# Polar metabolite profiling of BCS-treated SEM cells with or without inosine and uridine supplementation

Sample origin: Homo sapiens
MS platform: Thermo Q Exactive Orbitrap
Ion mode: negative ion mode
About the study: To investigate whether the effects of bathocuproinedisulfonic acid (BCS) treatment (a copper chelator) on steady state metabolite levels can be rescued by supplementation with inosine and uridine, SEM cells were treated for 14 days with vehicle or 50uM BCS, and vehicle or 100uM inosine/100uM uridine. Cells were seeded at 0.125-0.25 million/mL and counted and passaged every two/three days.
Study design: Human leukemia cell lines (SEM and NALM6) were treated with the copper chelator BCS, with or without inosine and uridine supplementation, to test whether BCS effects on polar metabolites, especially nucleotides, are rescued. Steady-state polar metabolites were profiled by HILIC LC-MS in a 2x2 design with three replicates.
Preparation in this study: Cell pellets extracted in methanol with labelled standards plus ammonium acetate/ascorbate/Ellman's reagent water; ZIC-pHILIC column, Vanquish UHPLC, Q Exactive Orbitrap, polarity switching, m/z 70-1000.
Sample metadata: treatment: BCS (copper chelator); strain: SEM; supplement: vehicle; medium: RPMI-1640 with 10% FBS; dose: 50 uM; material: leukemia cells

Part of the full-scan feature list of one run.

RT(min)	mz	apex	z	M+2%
14.18	179.036	1.8e4	-	-
14.20	149.010	7.6e4	-	-
14.20	270.976	5.4e4	-	-
14.20	276.016	2.5e4	-	-
14.20	168.083	2.4e4	-	-
14.20	127.078	2.2e4	-	-
14.20	118.010	2.2e4	-	-
14.20	121.001	2.1e4	-	-
14.20	97.029	2.1e4	-	-
14.20	256.940	2.1e4	-	-
14.20	135.021	2.0e4	-	-
14.22	254.982	8.3e5	1	5
14.22	112.939	4.5e4	-	-
14.22	377.037	4.3e4	-	-
14.22	252.966	3.5e4	-	-
14.22	269.212	2.1e4	-	-
14.24	80.965	6.4e5	-	-
14.24	278.060	2.5e4	-	-
14.24	118.928	2.2e4	-	-
14.28	261.025	3.2e4	-	-
14.28	481.977	2.6e4	-	-
14.28	635.093	2.5e4	-	-
14.28	116.008	2.4e4	-	-
14.28	468.959	2.0e4	-	-
14.28	158.128	2.0e4	-	-
14.30	128.037	8.4e5	-	-
14.30	119.000	3.0e5	-	-
14.30	274.950	7.3e4	-	-
14.30	273.942	5.1e4	-	-
14.30	190.984	3.5e4	-	-
14.30	221.083	3.2e4	-	-
14.30	269.131	2.3e4	-	-
14.30	155.948	2.3e4	-	-
14.30	260.918	2.2e4	-	-
14.30	465.052	2.1e4	-	-
14.30	199.135	2.0e4	-	-
14.30	207.030	1.8e4	-	-
14.32	127.005	6.0e5	-	-
14.32	114.935	4.1e4	-	-
14.32	102.020	2.1e4	-	-
